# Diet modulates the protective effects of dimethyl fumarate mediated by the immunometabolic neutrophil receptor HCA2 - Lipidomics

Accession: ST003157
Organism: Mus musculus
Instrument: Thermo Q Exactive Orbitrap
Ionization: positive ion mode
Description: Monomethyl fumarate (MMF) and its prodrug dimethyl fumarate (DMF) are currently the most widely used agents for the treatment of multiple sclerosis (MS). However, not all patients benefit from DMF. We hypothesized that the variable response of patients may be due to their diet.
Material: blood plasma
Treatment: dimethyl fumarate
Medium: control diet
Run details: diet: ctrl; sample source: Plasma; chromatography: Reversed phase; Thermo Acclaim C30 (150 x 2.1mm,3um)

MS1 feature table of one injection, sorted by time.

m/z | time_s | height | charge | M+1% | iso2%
1002.645 | 203 | 3.9e6 | 2 | 93 | -
733.141 | 203 | 3.8e6 | 3 | 155 | -
747.817 | 203 | 3.0e6 | 3 | 98 | -
1024.657 | 203 | 2.4e6 | 2 | 136 | -
1031.694 | 203 | 2.1e6 | - | - | -
879.571 | 203 | 2.1e6 | 2 | 85 | -
892.535 | 203 | 2.0e6 | 2 | 105 | -
817.982 | 203 | 1.9e6 | 2 | 95 | -
901.583 | 203 | 1.7e6 | - | - | -
1091.696 | 203 | 1.5e6 | - | - | -
914.548 | 203 | 1.4e6 | - | - | -
777.502 | 203 | 1.3e6 | - | - | -
621.742 | 203 | 9.7e5 | 3 | 79 | -
884.522 | 203 | 9.5e5 | - | - | -
612.321 | 203 | 8.0e5 | - | - | -
607.401 | 203 | 6.6e5 | - | - | -
689.115 | 206 | 7.7e6 | 3 | 121 | -
871.023 | 206 | 1.9e6 | 2 | 63 | -
773.957 | 206 | 1.8e6 | 2 | 56 | -
636.418 | 206 | 1.6e6 | 3 | 75 | -
857.557 | 206 | 1.6e6 | 2 | 103 | -
1046.664 | 206 | 1.4e6 | 2 | 179 | -
862.008 | 206 | 1.0e6 | - | - | -
928.090 | 206 | 9.1e5 | 1 | 79 | -
936.604 | 209 | 9.1e6 | 2 | 121 | -
480.342 | 209 | 8.4e6 | 1 | 24 | -
958.617 | 209 | 6.6e6 | 2 | 95 | -
570.349 | 209 | 4.9e6 | 1 | 32 | -
804.483 | 209 | 2.6e6 | 2 | 85 | -
826.495 | 209 | 2.5e6 | 2 | 77 | -
795.969 | 209 | 2.5e6 | 2 | 61 | -
848.509 | 209 | 2.4e6 | 2 | 122 | -
782.469 | 209 | 2.0e6 | 2 | 77 | -
813.531 | 209 | 1.9e6 | 2 | 72 | -
884.064 | 209 | 1.7e6 | 2 | 88 | -
839.995 | 209 | 1.7e6 | 2 | 55 | -
835.545 | 209 | 1.4e6 | 2 | 107 | -
791.519 | 209 | 1.0e6 | 2 | 97 | -
950.103 | 209 | 7.1e5 | 2 | 114 | -
502.324 | 209 | 6.9e5 | - | - | -
511.276 | 209 | 6.9e5 | - | - | -
595.723 | 209 | 4.7e5 | - | - | -
740.547 | 209 | 4.4e5 | - | - | -
615.739 | 212 | 8.9e6 | 3 | 103 | -
601.063 | 212 | 6.4e6 | 3 | 83 | -
862.052 | 212 | 1.9e6 | 2 | 110 | -
679.413 | 212 | 1.7e6 | 1 | 48 | -
906.078 | 212 | 1.4e6 | 2 | 97 | -
751.943 | 212 | 1.0e6 | 2 | 71 | -
760.457 | 212 | 9.5e5 | - | - | -
695.388 | 212 | 8.2e5 | - | - | -
770.008 | 212 | 4.8e5 | - | - | -
747.492 | 212 | 3.8e5 | - | - | -
829.014 | 212 | 3.3e5 | 2 | 121 | -
346.007 | 212 | 2.8e5 | - | - | -
586.388 | 215 | 3.6e6 | 3 | 101 | -
840.039 | 215 | 2.4e6 | 1 | 49 | -
818.026 | 215 | 2.0e6 | 2 | 101 | -
445.266 | 215 | 1.9e6 | 1 | 19 | -
796.013 | 215 | 1.7e6 | 1 | 59 | -
1282.750 | 215 | 5.1e5 | 1 | 96 | -
1111.503 | 215 | 4.8e5 | 1 | 80 | -
1326.774 | 215 | 3.6e5 | - | - | -
890.561 | 215 | 2.3e5 | - | - | -
725.480 | 215 | 2.3e5 | - | - | -
782.514 | 217 | 7.9e6 | 2 | 79 | -
473.261 | 217 | 3.7e6 | 1 | 27 | -
492.341 | 217 | 2.5e6 | 1 | 23 | -
773.999 | 217 | 1.4e6 | 2 | 84 | -
438.295 | 217 | 1.2e6 | - | - | -
571.712 | 217 | 1.2e6 | 3 | 111 | -
548.309 | 217 | 1.1e6 | - | - | -
1097.522 | 217 | 7.1e5 | - | - | -
1238.722 | 217 | 5.4e5 | 1 | 55 | -
632.167 | 217 | 4.7e5 | 1 | 53 | -
520.316 | 217 | 2.5e5 | - | - | -
1414.915 | 217 | 2.1e5 | - | - | -
760.501 | 220 | 4.2e6 | 2 | 85 | -
676.231 | 220 | 1.9e6 | 1 | 50 | 13
1125.518 | 220 | 1.5e6 | 1 | 76 | -
1194.698 | 220 | 6.0e5 | 1 | 56 | -
684.161 | 220 | 5.8e5 | 1 | 39 | -
1150.671 | 220 | 5.7e5 | 1 | 48 | -
557.037 | 220 | 5.2e5 | - | - | -
600.321 | 220 | 4.9e5 | - | - | -
1147.502 | 220 | 3.1e5 | - | - | -
730.477 | 220 | 2.8e5 | - | - | -
1133.650 | 220 | 2.0e5 | - | - | -
530.355 | 223 | 2.8e6 | 1 | 25 | -
738.488 | 223 | 2.7e6 | 2 | 73 | -
369.382 | 223 | 2.1e6 | - | - | -
716.476 | 223 | 1.7e6 | 2 | 74 | -
614.178 | 223 | 1.2e6 | 1 | 33 | -
694.463 | 223 | 9.5e5 | 2 | 80 | -
751.988 | 223 | 8.1e5 | 2 | 76 | -
471.282 | 223 | 8.0e5 | - | - | -
657.199 | 223 | 5.7e5 | 1 | 39 | -
1106.646 | 223 | 4.7e5 | - | - | -
703.471 | 223 | 3.4e5 | - | - | -
706.142 | 223 | 3.1e5 | - | - | -
698.212 | 223 | 2.5e5 | - | - | -
1062.623 | 223 | 2.3e5 | - | - | -
656.166 | 223 | 2.3e5 | - | - | -
536.368 | 225 | 5.4e6 | 1 | 27 | -
583.321 | 225 | 2.0e6 | - | - | -
601.332 | 225 | 1.8e6 | - | - | -
623.313 | 225 | 1.6e6 | - | - | -
645.295 | 225 | 1.3e6 | - | - | -
558.350 | 225 | 1.1e6 | - | - | -
574.384 | 225 | 6.9e5 | - | - | -
556.394 | 225 | 6.6e5 | - | - | -
324.324 | 225 | 3.5e5 | - | - | -
871.220 | 225 | 3.4e5 | - | - | -
841.200 | 225 | 2.6e5 | - | - | -
438.376 | 225 | 2.4e5 | - | - | -
554.173 | 228 | 5.1e6 | 1 | 47 | 32
371.099 | 228 | 4.3e6 | 1 | 30 | -
355.068 | 228 | 2.3e6 | - | - | -
478.436 | 228 | 6.5e5 | - | - | -
915.247 | 228 | 3.2e5 | - | - | -
1139.536 | 230 | 5.3e6 | 1 | 74 | -
428.371 | 230 | 4.5e6 | 1 | 23 | -
1041.680 | 230 | 2.2e6 | 1 | 63 | -
1161.518 | 230 | 2.2e6 | 1 | 48 | -
891.351 | 230 | 1.1e6 | - | - | -
672.418 | 230 | 8.6e5 | - | - | -
929.590 | 230 | 3.9e5 | - | - | -
841.870 | 230 | 3.4e5 | - | - | -
338.340 | 230 | 2.7e5 | - | - | -
850.206 | 230 | 2.1e5 | - | - | -
650.436 | 232 | 4.1e6 | 1 | 38 | -
760.574 | 232 | 1.7e6 | - | - | -
1127.669 | 232 | 1.6e6 | - | - | -
1206.690 | 232 | 7.9e5 | - | - | -
1129.672 | 232 | 5.9e5 | - | - | -
600.399 | 235 | 2.1e6 | - | - | -
716.549 | 235 | 1.6e6 | - | - | -
1137.699 | 237 | 8.2e6 | 1 | 69 | 21
808.532 | 237 | 4.7e6 | 2 | 59 | -
1361.375 | 237 | 2.3e6 | - | - | -
1099.191 | 237 | 2.0e6 | 1 | 53 | -
341.303 | 237 | 2.0e6 | - | - | -
672.523 | 237 | 1.8e6 | - | - | -
1141.541 | 237 | 1.5e6 | - | - | -
1138.203 | 237 | 1.1e6 | - | - | -
1045.710 | 237 | 1.1e6 | - | - | -
869.371 | 237 | 8.5e5 | - | - | -
1098.690 | 237 | 8.2e5 | 1 | 88 | -
503.251 | 237 | 7.7e5 | - | - | -
1596.082 | 239 | 7.1e6 | - | - | -
1085.684 | 239 | 6.5e6 | 1 | 57 | 23
1628.067 | 239 | 4.7e6 | - | - | -
1365.388 | 239 | 4.5e6 | 2 | 135 | -
1019.700 | 239 | 3.0e6 | 1 | 49 | -
1661.060 | 239 | 2.9e6 | 1 | 97 | -
1328.886 | 239 | 2.8e6 | - | - | -
1066.706 | 239 | 2.7e6 | 1 | 52 | -
261.929 | 239 | 1.9e6 | - | - | -
1400.382 | 239 | 1.5e6 | - | - | -
1067.204 | 239 | 1.5e6 | 2 | 93 | -
524.687 | 239 | 1.3e6 | - | - | -
256.298 | 239 | 5.1e5 | - | - | -
267.424 | 239 | 4.9e5 | - | - | -
524.422 | 243 | 5.8e6 | - | - | -
1058.720 | 243 | 3.1e6 | 2 | 138 | -
872.077 | 243 | 1.0e6 | - | - | -
1253.707 | 243 | 8.9e5 | - | - | -
447.282 | 243 | 7.7e5 | - | - | -
1095.728 | 246 | 5.0e6 | 1 | 47 | -
808.030 | 246 | 4.2e6 | - | - | -
1027.666 | 246 | 4.0e6 | 1 | 62 | -
1005.682 | 246 | 4.0e6 | 1 | 56 | -
1103.705 | 246 | 3.1e6 | 2 | 142 | -
524.304 | 246 | 1.5e6 | - | - | -
872.624 | 246 | 1.4e6 | - | - | -
842.025 | 246 | 1.3e6 | - | - | -
540.328 | 246 | 1.3e6 | - | - | -
1112.701 | 246 | 8.4e5 | - | - | -
282.277 | 246 | 7.5e5 | - | - | -
342.306 | 246 | 6.0e5 | - | - | -
562.324 | 247 | 7.8e6 | 1 | 31 | -
572.366 | 247 | 4.7e6 | 1 | 29 | -
1049.650 | 247 | 1.6e6 | 1 | 51 | -
513.294 | 247 | 8.9e5 | - | - | -
784.577 | 247 | 8.6e5 | - | - | -
504.303 | 247 | 8.0e5 | - | - | -
614.338 | 250 | 5.1e6 | 1 | 28 | -
526.287 | 250 | 1.0e6 | - | - | -
682.326 | 250 | 9.0e5 | - | - | -
391.340 | 250 | 5.9e5 | - | - | -
465.234 | 250 | 5.4e5 | - | - | -
740.550 | 250 | 4.1e5 | - | - | -
459.246 | 250 | 3.9e5 | - | - | -
604.311 | 250 | 2.7e5 | - | - | -
576.401 | 252 | 1.7e6 | 1 | 30 | -
544.337 | 252 | 6.1e5 | 1 | 26 | -
406.292 | 254 | 3.7e5 | - | - | -
771.644 | 254 | 2.6e5 | - | - | -
386.324 | 254 | 2.6e5 | - | - | -
776.536 | 254 | 2.5e5 | - | - | -
250.177 | 254 | 2.3e5 | - | - | -
996.674 | 254 | 2.1e5 | 2 | 126 | -
1018.688 | 254 | 1.9e5 | 2 | 122 | -
366.219 | 255 | 1.2e6 | 1 | 22 | 32
408.308 | 255 | 1.2e6 | 1 | 28 | -
431.384 | 255 | 7.8e5 | 1 | 33 | -
793.626 | 255 | 5.9e5 | - | - | -
424.281 | 255 | 5.0e5 | 1 | 28 | -
362.302 | 255 | 3.7e5 | - | - | -
266.172 | 255 | 3.5e5 | - | - | -
338.341 | 255 | 3.3e5 | - | - | -
652.497 | 255 | 2.1e5 | - | - | -
796.511 | 255 | 2.0e5 | - | - | -
628.194 | 256 | 4.3e6 | 1 | 54 | 43
371.100 | 256 | 4.1e5 | - | - | -
406.329 | 256 | 3.3e5 | - | - | -
355.069 | 256 | 3.1e5 | 1 | 23 | -
656.225 | 256 | 3.0e5 | - | - | -
388.200 | 256 | 2.8e5 | - | - | -
974.661 | 256 | 2.5e5 | 2 | 82 | -
754.523 | 256 | 2.3e5 | 2 | 71 | -
732.510 | 256 | 2.2e5 | 2 | 81 | -
952.649 | 256 | 2.2e5 | 2 | 99 | -
657.227 | 256 | 2.1e5 | 1 | 54 | -
633.150 | 256 | 2.0e5 | 1 | 38 | -
585.270 | 258 | 1.9e6 | 1 | 37 | 7
508.376 | 258 | 1.6e6 | 1 | 29 | -
607.252 | 258 | 4.4e5 | 1 | 31 | -
299.138 | 258 | 4.2e5 | - | - | -
629.233 | 258 | 3.2e5 | 1 | 38 | -
651.216 | 258 | 2.4e5 | 1 | 38 | -
480.381 | 258 | 2.1e5 | - | - | -
440.292 | 259 | 3.1e5 | 1 | 26 | -
603.405 | 259 | 2.5e5 | - | - | -
707.506 | 262 | 2.4e5 | 1 | 40 | -
560.368 | 263 | 6.5e6 | 1 | 31 | 6
501.295 | 263 | 1.3e6 | 1 | 24 | 6
532.373 | 263 | 1.3e6 | 1 | 31 | 23
520.375 | 263 | 8.6e5 | 1 | 31 | -
511.295 | 263 | 8.1e5 | - | - | -
473.300 | 263 | 4.4e5 | 1 | 30 | -
628.355 | 263 | 4.2e5 | 1 | 32 | -
410.471 | 263 | 3.7e5 | 1 | 31 | -
576.342 | 263 | 3.2e5 | - | - | -
920.687 | 263 | 2.8e5 | 1 | 45 | -
602.417 | 263 | 2.6e5 | - | - | -
710.197 | 266 | 3.1e6 | 1 | 57 | 42
793.627 | 266 | 2.7e6 | 1 | 47 | -
431.384 | 266 | 1.5e6 | 1 | 28 | -
466.329 | 266 | 1.1e6 | 1 | 24 | -
489.312 | 266 | 1.1e6 | 1 | 30 | -
771.645 | 266 | 7.7e5 | - | - | -
424.282 | 266 | 7.7e5 | 1 | 21 | -
536.407 | 266 | 6.4e5 | 1 | 34 | 16
362.302 | 266 | 6.2e5 | - | - | -
896.614 | 266 | 5.2e5 | 1 | 63 | -
266.172 | 266 | 5.2e5 | - | - | -
510.293 | 266 | 4.0e5 | - | - | -
876.661 | 266 | 3.8e5 | 1 | 57 | -
715.153 | 266 | 3.4e5 | 1 | 55 | 48
564.402 | 266 | 2.9e5 | 1 | 39 | -
250.177 | 266 | 2.6e5 | - | - | -
445.374 | 266 | 2.1e5 | - | - | -
409.311 | 266 | 2.1e5 | - | - | -
731.126 | 266 | 2.0e5 | - | - | -
832.636 | 268 | 4.6e5 | 1 | 46 | -
678.471 | 270 | 1.3e6 | 1 | 42 | 12
529.371 | 270 | 3.9e5 | 1 | 25 | -
468.345 | 270 | 3.0e5 | 1 | 19 | -
508.413 | 270 | 2.6e5 | 1 | 26 | -
584.428 | 270 | 2.4e5 | 1 | 37 | -
792.202 | 270 | 2.3e5 | - | - | -
788.610 | 272 | 5.1e5 | 1 | 48 | -
744.585 | 273 | 5.3e5 | 1 | 43 | 12
562.424 | 275 | 4.1e5 | 1 | 34 | -
456.405 | 275 | 4.0e5 | 1 | 29 | -
503.329 | 275 | 3.5e5 | 1 | 30 | -
672.461 | 275 | 2.6e5 | 1 | 47 | -
700.559 | 276 | 5.1e5 | 1 | 43 | -
328.321 | 276 | 2.3e5 | - | - | -
656.532 | 280 | 4.6e5 | 1 | 40 | -
955.591 | 281 | 3.0e5 | 1 | 65 | -
698.477 | 281 | 3.0e5 | 1 | 41 | -
705.521 | 281 | 2.8e5 | 1 | 35 | -
389.973 | 281 | 2.7e5 | - | - | -
694.443 | 281 | 2.2e5 | - | - | -
546.354 | 283 | 4.1e6 | 1 | 29 | 5
1029.677 | 283 | 1.1e6 | 1 | 60 | 22
518.322 | 283 | 9.8e5 | 1 | 28 | -
487.280 | 283 | 9.5e5 | 1 | 23 | -
615.460 | 283 | 8.4e5 | 1 | 40 | -
560.369 | 283 | 7.3e5 | 1 | 31 | -
455.335 | 283 | 5.6e5 | 1 | 28 | -
612.505 | 283 | 3.7e5 | 1 | 38 | -
542.322 | 283 | 3.5e5 | 1 | 31 | -
720.458 | 283 | 3.5e5 | 1 | 42 | -
727.503 | 283 | 3.4e5 | - | - | -
637.442 | 283 | 3.2e5 | - | - | -
950.640 | 283 | 2.8e5 | 1 | 55 | -
532.374 | 283 | 2.6e5 | - | - | -
1051.657 | 283 | 2.4e5 | 1 | 58 | -
562.328 | 283 | 2.3e5 | - | - | -
459.248 | 285 | 3.0e5 | - | - | -
633.471 | 285 | 2.0e5 | - | - | -
790.560 | 287 | 9.1e5 | 1 | 51 | 16
812.543 | 287 | 5.9e5 | 1 | 41 | -
568.478 | 287 | 3.7e5 | - | - | -
600.400 | 288 | 2.8e6 | 1 | 35 | 6
515.311 | 288 | 1.6e6 | 1 | 29 | -
590.358 | 288 | 5.5e5 | 1 | 44 | -
642.372 | 288 | 4.5e5 | 1 | 34 | -
838.561 | 288 | 4.4e5 | 1 | 55 | -
541.327 | 288 | 3.0e5 | - | - | -
860.541 | 288 | 2.7e5 | 1 | 48 | -
772.512 | 288 | 2.1e5 | 1 | 43 | -
578.418 | 290 | 5.0e6 | 1 | 32 | 7
788.545 | 290 | 4.8e5 | 1 | 45 | -
534.392 | 290 | 4.2e5 | 1 | 28 | -
810.527 | 290 | 2.5e5 | 1 | 46 | -
836.542 | 290 | 2.4e5 | 1 | 59 | -
702.214 | 291 | 7.0e5 | 1 | 63 | 44
413.266 | 291 | 5.3e5 | 1 | 28 | -
379.281 | 291 | 4.3e5 | - | - | -
725.521 | 291 | 3.2e5 | 1 | 51 | -
524.452 | 291 | 2.9e5 | 1 | 27 | -
703.541 | 291 | 2.8e5 | - | - | -
480.426 | 295 | 2.4e5 | - | - | -
583.345 | 295 | 2.2e5 | - | - | -
637.468 | 295 | 2.1e5 | 2 | 61 | -
393.297 | 297 | 1.9e6 | 1 | 24 | -
1027.592 | 300 | 2.3e5 | 1 | 61 | -
604.434 | 301 | 1.7e6 | 1 | 34 | 8
473.318 | 301 | 1.3e6 | 1 | 32 | -
552.310 | 301 | 8.4e5 | 1 | 32 | -
1006.662 | 301 | 7.9e5 | 1 | 74 | -
1011.615 | 301 | 6.0e5 | 1 | 60 | -
784.215 | 301 | 5.5e5 | 1 | 79 | 55
1067.564 | 301 | 5.5e5 | 1 | 66 | -
495.300 | 301 | 4.5e5 | - | - | -
368.425 | 301 | 4.1e5 | 1 | 25 | -
518.376 | 301 | 3.1e5 | - | - | -
878.267 | 301 | 2.4e5 | 1 | 49 | -
994.624 | 301 | 2.1e5 | - | - | -
999.577 | 303 | 1.5e6 | 1 | 62 | 25
511.283 | 303 | 1.0e6 | 1 | 30 | -
369.351 | 303 | 7.8e5 | 1 | 31 | -
579.270 | 303 | 7.4e5 | 1 | 36 | -
647.258 | 303 | 6.9e5 | 1 | 31 | -
814.560 | 303 | 2.8e5 | 1 | 46 | -
715.246 | 303 | 2.8e5 | 1 | 37 | -
1135.552 | 303 | 2.7e5 | - | - | -
866.220 | 305 | 4.7e5 | 1 | 67 | 54
489.313 | 307 | 2.9e5 | - | - | -
992.746 | 312 | 2.3e5 | 1 | 54 | -
1034.913 | 312 | 2.0e5 | 2 | 96 | -
934.641 | 314 | 5.6e6 | 1 | 60 | 20
955.570 | 314 | 5.1e6 | 1 | 60 | 25
939.596 | 314 | 4.9e6 | 1 | 63 | 24
948.720 | 314 | 3.6e5 | 1 | 57 | -
1024.408 | 314 | 2.5e5 | - | - | -
897.568 | 314 | 2.3e5 | - | - | -
1035.164 | 314 | 2.3e5 | - | - | -
426.336 | 314 | 2.2e5 | - | - | -
871.552 | 314 | 2.2e5 | - | - | -
849.545 | 314 | 2.0e5 | - | - | -
908.576 | 314 | 1.9e5 | - | - | -
536.407 | 315 | 6.4e5 | 1 | 31 | -
958.369 | 315 | 4.8e5 | - | - | -
990.887 | 315 | 4.2e5 | 2 | 87 | -
1012.650 | 315 | 2.2e5 | - | - | -
962.672 | 315 | 2.0e5 | - | - | -
904.694 | 317 | 4.9e5 | 1 | 49 | -
979.628 | 317 | 2.6e5 | - | - | -
990.635 | 317 | 2.3e5 | - | - | -
946.609 | 317 | 2.3e5 | - | - | -
1046.170 | 317 | 2.2e5 | - | - | -
1012.900 | 318 | 3.1e5 | - | - | -
1024.157 | 318 | 2.9e5 | 2 | 106 | -
853.540 | 318 | 2.2e5 | - | - | -
860.667 | 320 | 6.1e5 | 1 | 48 | -
592.434 | 320 | 5.1e5 | 1 | 35 | -
924.596 | 320 | 2.1e5 | - | - | -
902.584 | 320 | 2.0e5 | - | - | -
693.385 | 320 | 2.0e5 | - | - | -
564.439 | 322 | 1.3e6 | 1 | 33 | -
566.418 | 322 | 1.3e6 | 1 | 33 | -
1024.914 | 322 | 4.1e5 | 2 | 80 | -
968.622 | 322 | 2.7e5 | - | - | -
538.423 | 324 | 4.7e6 | 1 | 30 | 6
816.641 | 324 | 7.4e5 | - | - | -
560.405 | 324 | 5.2e5 | 1 | 32 | -
980.131 | 324 | 4.7e5 | 2 | 102 | -
957.867 | 324 | 3.8e5 | - | - | -
935.854 | 324 | 3.6e5 | 2 | 99 | -
1035.920 | 324 | 3.5e5 | 2 | 84 | -
494.360 | 324 | 3.4e5 | - | - | -
924.848 | 324 | 3.1e5 | 2 | 107 | -
1047.177 | 324 | 3.0e5 | - | - | -
866.320 | 324 | 2.6e5 | - | - | -
1035.667 | 324 | 2.6e5 | 2 | 134 | -
